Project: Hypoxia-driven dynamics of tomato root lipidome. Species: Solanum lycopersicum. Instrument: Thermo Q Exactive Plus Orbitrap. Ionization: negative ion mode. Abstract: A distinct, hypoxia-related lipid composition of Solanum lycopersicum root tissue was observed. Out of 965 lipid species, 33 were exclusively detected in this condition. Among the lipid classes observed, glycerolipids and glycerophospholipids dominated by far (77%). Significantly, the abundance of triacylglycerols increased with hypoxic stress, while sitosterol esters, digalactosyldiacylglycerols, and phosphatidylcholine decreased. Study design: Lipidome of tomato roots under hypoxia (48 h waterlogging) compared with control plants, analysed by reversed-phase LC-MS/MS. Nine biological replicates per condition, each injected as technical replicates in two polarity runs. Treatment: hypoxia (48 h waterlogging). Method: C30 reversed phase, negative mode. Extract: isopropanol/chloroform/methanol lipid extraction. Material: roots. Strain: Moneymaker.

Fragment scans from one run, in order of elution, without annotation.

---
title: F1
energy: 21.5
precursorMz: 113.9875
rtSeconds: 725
ms2:
  64.8927: 0.05
  68.9942: 1.00
  69.9976: 0.82
  97.9298: 0.58
  113.9878: 0.18

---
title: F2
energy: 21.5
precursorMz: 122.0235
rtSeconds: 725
ms2:
  94.0282: 0.31
  94.1125: 0.09
  104.0557: 0.07
  122.0233: 1.00

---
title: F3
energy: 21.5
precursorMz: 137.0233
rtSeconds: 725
ms2:
  66.9316: 0.10
  89.0253: 0.14
  93.0332: 0.85
  137.0229: 1.00

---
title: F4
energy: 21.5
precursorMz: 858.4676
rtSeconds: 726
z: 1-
ms2:
  100.9322: 0.32
  115.9194: 0.78
  116.9276: 0.02
  144.9223: 1.00
  144.9587: 0.11

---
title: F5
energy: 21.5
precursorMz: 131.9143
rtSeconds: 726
ms2:
  99.9243: 0.05
  100.9322: 0.05
  115.9194: 1.00

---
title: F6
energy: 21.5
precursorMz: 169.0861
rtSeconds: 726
ms2:
  70.0373: 0.52
  71.0486: 0.09
  71.9184: 0.06
  97.0644: 0.09
  123.0802: 0.08
  125.0594: 0.12
  125.0959: 1.00
  147.0113: 0.05
  156.9312: 0.06
  169.0859: 0.40

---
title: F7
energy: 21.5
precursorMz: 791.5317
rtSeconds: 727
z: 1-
ms2:
  125.0958: 0.07
  199.2388: 0.05
  279.2332: 0.34
  317.0599: 0.06
  425.1105: 0.05
  454.1302: 0.06
  499.3642: 0.06
  503.7750: 0.05
  511.2927: 0.20
  721.4802: 0.06
  745.5670: 0.21
  791.5346: 1.00

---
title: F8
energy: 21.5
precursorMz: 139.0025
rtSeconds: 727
ms2:
  111.0074: 1.00
  139.0031: 0.59

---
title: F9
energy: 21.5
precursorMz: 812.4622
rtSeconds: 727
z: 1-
ms2:
  96.9584: 0.07
  98.9476: 0.54
  115.9189: 0.06
  116.9270: 0.16
  116.9707: 0.05
  216.9014: 0.04
  227.7856: 0.05
  267.2339: 0.08
  277.2166: 0.25
  279.2317: 0.07
  616.4013: 0.15
  752.5248: 0.45
  776.4430: 1.00
  794.4572: 0.07
  812.4600: 0.64

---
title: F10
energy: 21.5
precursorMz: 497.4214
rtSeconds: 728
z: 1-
ms2:
  97.1704: 0.36
  97.2698: 1.00
  160.3246: 0.40
  219.3537: 0.66
  412.2662: 0.45
  435.5914: 0.46
  443.5806: 0.44
  469.4296: 0.92

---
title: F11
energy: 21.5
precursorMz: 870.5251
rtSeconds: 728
ms2:
  98.9377: 0.15
  113.9249: 0.44
  156.9800: 1.00
  158.9744: 0.03

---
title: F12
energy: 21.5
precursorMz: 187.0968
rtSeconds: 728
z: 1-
ms2:
  57.0608: 0.01
  125.0597: 0.02
  125.0959: 0.45
  126.0994: 0.03
  142.8968: 0.04
  143.8978: 0.05
  158.8922: 0.06
  159.8936: 0.07
  163.0628: 0.02
  169.0503: 0.02
  169.0852: 0.02
  187.0969: 1.00
